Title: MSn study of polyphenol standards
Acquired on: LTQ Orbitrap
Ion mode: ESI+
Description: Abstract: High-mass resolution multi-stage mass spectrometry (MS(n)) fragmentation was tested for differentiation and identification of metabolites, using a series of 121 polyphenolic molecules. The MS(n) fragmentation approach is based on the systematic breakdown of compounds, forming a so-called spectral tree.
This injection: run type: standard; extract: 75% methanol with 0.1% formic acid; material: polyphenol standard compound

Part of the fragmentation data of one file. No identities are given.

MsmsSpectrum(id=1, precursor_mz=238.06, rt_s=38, mz=np.array([118.040, 152.060, 153.068, 165.068, 181.063, 193.063, 209.058, 210.066, 238.060]), intensity=np.array([1, 1, 8, 30, 11, 1, 5, 8, 100]))

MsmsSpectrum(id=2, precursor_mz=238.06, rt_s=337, mz=np.array([118.040, 152.061, 153.068, 165.068, 181.063, 193.063, 209.058, 210.066, 238.060]), intensity=np.array([1, 1, 8, 31, 11, 1, 5, 8, 100]))

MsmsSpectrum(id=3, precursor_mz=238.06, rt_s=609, mz=np.array([118.040, 152.060, 153.068, 165.068, 181.063, 193.063, 209.058, 210.065, 238.060]), intensity=np.array([1, 1, 8, 32, 12, 1, 6, 9, 100]))

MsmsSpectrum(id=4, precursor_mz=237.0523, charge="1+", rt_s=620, mz=np.array([152.061, 153.068, 165.068, 166.072, 181.063, 193.063, 209.058, 237.052]), intensity=np.array([1, 9, 33, 2, 13, 1, 7, 100]))

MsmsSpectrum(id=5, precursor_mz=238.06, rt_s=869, mz=np.array([118.040, 152.060, 153.068, 165.068, 181.063, 193.063, 209.058, 210.066, 238.060]), intensity=np.array([1, 1, 8, 31, 12, 1, 6, 8, 100]))
